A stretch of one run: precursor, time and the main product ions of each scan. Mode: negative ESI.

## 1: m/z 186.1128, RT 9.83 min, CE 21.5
70.8967:13 84.0329:3 97.9135:4 125.0960:54 127.8879:6 139.8878:6 142.0945:5 142.8970:11 158.8922:17 186.1126:100

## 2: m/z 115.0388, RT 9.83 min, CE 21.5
68.9942:23 97.9299:13 99.9244:100

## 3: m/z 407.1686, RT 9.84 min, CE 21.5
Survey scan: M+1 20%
54.9727:7 68.9944:10 74.9535:7 112.9842:100 213.2545:6 352.6899:7 356.3847:9 360.8762:7

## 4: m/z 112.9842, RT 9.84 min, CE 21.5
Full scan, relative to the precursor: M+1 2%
68.9943:100 112.9842:10

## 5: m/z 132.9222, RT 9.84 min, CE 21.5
100.9322:9 115.9194:100 116.9195:4 132.9222:20

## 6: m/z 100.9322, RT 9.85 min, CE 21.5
83.9295:1 100.9322:100

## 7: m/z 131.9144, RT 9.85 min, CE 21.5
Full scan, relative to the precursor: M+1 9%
99.9242:7 100.9321:8 115.9194:100

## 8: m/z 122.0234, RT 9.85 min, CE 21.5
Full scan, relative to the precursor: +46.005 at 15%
70.0714:41 70.0756:15 94.0286:33 95.0123:7 122.0233:100

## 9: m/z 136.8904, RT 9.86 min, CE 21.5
93.0333:28 128.8280:3 136.8906:100

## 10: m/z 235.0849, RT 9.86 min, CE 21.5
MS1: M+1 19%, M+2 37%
71.0547:65 71.0589:41 90.9320:50 102.9317:34 103.9189:32 128.9848:22 145.0162:100 146.9587:60 173.0105:29 173.9252:22

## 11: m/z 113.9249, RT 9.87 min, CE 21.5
68.9942:47 69.9976:45 71.0909:5 97.9298:11 113.9249:100

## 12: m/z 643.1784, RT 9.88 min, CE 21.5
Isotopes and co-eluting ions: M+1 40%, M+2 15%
71.0222:15 100.9322:17 115.9193:53 158.9745:100 503.3096:6 622.2490:5

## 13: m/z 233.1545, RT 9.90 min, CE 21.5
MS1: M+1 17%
67.9413:1 83.0487:1 112.0556:1 134.8727:1 151.0281:1 159.0658:1 188.9414:1 233.1542:100

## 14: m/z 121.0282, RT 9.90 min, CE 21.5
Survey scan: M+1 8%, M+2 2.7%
56.1903:2 56.5170:2 56.6484:1 61.1800:1 70.8067:9 94.0284:5 108.2548:1 109.5885:1 118.4959:2 121.0282:100

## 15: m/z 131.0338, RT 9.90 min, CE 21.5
85.0643:7 87.0436:28 99.9245:38 113.0231:7 113.9249:100 131.0338:11

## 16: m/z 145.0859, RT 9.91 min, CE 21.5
83.0488:4 99.9244:7 100.9322:67 101.9322:7 115.9194:100 116.9195:12

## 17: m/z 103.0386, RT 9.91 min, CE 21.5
57.0331:100 59.0487:23 99.9243:19 100.9244:39 103.0386:33

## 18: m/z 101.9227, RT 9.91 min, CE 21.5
99.9244:100 101.9226:46

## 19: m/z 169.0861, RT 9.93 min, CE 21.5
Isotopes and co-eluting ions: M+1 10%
71.0487:14 97.0646:4 123.0805:4 125.0595:9 125.0959:100 126.0995:5 169.0860:40

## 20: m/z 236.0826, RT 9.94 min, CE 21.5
91.9297:11 103.9187:40 112.9843:10 145.9296:11 174.0088:39 176.0244:70 178.0399:100 236.0838:25

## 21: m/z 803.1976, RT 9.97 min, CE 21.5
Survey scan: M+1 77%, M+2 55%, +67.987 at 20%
91.0206:31 149.0087:4 165.0399:100 223.0057:4 223.0280:61 239.0597:56

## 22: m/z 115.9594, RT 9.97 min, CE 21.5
69.4357:10 99.9243:100 115.9599:5

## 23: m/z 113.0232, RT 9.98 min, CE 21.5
68.9942:100

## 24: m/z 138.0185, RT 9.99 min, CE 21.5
103.0868:3 108.0206:7 109.8957:4 138.0184:100

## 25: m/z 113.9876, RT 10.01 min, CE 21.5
68.9942:100 69.9976:89 70.8985:9 97.9299:36 113.9877:22

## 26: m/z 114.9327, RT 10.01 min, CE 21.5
68.9943:18 97.9298:12 99.9243:71 114.9327:100

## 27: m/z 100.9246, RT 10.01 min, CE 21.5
99.9243:34 100.9025:1 100.9246:35 100.9322:100 100.9654:1

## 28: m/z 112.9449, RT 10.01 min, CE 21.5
68.9942:100

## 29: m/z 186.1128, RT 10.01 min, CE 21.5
112.9839:4 115.9194:3 125.0959:62 127.8869:4 132.1665:3 142.0233:3 142.8971:13 143.0704:3 158.8923:18 186.1127:100

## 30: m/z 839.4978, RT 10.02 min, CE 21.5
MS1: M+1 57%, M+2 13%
291.8816:1 294.3417:1 510.7385:1 562.1447:1 779.5043:2 839.4977:100

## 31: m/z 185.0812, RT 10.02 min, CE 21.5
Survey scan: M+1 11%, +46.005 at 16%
58.0800:8 97.0638:6 123.0803:10 125.0956:15 125.9808:7 140.8988:70 141.0908:73 156.8937:100 185.0812:62

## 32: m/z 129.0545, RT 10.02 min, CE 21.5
84.9837:41 85.0280:100 99.9244:80 129.0544:33

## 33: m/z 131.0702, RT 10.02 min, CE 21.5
69.0577:17 69.0618:100 85.0644:13 87.0438:27 98.9377:9 99.9243:43 113.9249:88 131.0696:22

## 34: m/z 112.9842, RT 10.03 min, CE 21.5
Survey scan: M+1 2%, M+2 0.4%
68.9942:100 112.9842:10

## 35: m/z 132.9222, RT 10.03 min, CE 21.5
100.9322:8 115.9194:100 132.9223:19

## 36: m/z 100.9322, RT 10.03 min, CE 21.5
99.9243:31 100.9246:28 100.9322:100 100.9665:1 101.0235:1

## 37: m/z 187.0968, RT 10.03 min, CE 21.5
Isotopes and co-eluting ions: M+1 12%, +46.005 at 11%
59.0122:3 99.9244:3 125.0958:44 126.0992:2 142.8974:9 143.1069:3 143.8980:9 158.8921:18 159.8928:18 187.0969:100

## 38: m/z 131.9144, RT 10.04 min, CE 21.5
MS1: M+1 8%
99.9243:7 100.9322:5 115.9194:100

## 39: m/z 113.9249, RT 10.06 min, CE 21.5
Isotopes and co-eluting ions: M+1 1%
68.9943:58 69.9976:52 71.0907:6 97.9298:11 113.9249:100

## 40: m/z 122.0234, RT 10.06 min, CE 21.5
72.9189:7 94.0283:32 122.0232:100

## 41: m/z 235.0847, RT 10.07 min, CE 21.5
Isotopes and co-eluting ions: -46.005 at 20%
90.9322:81 102.9319:41 103.9186:28 106.9271:30 128.9840:41 140.9829:27 145.0155:100 146.9584:56 173.0110:32 178.0412:24

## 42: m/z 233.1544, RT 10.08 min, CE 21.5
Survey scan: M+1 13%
50.9189:1 68.9289:1 140.0558:1 159.0655:1 159.1892:1 188.9410:2 230.9461:1 233.1542:100

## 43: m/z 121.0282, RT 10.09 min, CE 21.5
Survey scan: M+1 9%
94.0283:5 121.0281:100

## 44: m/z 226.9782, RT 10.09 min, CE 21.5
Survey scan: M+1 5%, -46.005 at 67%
68.9942:5 112.9843:100 194.9190:4 219.2761:6

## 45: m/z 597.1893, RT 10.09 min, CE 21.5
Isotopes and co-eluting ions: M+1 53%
100.9321:14 112.9842:13 115.9192:45 158.9745:100 589.3156:4

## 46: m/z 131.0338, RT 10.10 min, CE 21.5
50.0183:8 53.0533:8 85.0644:32 87.0436:55 99.9243:38 113.9042:8 113.9249:100 131.0335:29

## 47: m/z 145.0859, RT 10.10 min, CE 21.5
83.0487:5 99.9246:6 100.9322:54 101.0590:6 101.9323:6 115.9194:100 116.9195:13 116.9273:5 145.0862:6

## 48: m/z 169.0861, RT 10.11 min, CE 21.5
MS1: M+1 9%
71.0487:9 97.0644:7 123.0810:5 125.0594:4 125.0959:100 169.0861:39

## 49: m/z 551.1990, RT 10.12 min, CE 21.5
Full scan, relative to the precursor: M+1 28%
68.9942:12 112.9842:100 196.0364:5 353.3426:26 354.3451:19

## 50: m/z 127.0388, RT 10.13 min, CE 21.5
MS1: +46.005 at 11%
83.0486:100 108.0199:27 119.1156:35 127.0387:49

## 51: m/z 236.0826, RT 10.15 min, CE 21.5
58.0580:11 62.9299:14 91.9302:25 103.9189:48 174.0087:31 176.0243:91 178.0401:100 236.0825:39

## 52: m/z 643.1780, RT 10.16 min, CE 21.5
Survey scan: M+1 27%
75.8827:7 80.0875:7 100.9323:24 115.9194:49 158.9745:100 344.6978:8 361.3971:8

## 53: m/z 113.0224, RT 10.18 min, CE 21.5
68.9943:100

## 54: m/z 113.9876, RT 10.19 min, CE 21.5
68.9943:100 69.9976:90 70.8941:6 70.8983:9 97.9298:18 113.9876:19

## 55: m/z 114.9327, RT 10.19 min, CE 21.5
68.9942:32 97.9298:12 99.9243:78 114.9327:100

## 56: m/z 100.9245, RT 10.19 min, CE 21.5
99.9244:37 100.9022:1 100.9246:37 100.9322:100 100.9661:1 101.0230:1

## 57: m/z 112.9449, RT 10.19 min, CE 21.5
68.9679:5 68.9943:100

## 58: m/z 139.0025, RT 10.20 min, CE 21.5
105.0292:36 111.0076:96 135.1615:41 139.0030:100

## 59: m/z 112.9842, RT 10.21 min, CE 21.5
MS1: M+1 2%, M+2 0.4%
68.9942:100 112.9843:10

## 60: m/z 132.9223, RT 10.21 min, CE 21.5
100.9321:7 115.9194:100 132.9222:20

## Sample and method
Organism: Solanum lycopersicum
Mass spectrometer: Thermo Q Exactive Plus Orbitrap
Preparation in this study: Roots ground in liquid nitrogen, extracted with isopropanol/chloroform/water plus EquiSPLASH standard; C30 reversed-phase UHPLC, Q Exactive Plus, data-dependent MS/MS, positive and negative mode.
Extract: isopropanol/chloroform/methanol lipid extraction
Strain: Moneymaker
Treatment: hypoxia (48 h waterlogging)
Material: roots
Method: C30 reversed phase, negative mode
Dataset: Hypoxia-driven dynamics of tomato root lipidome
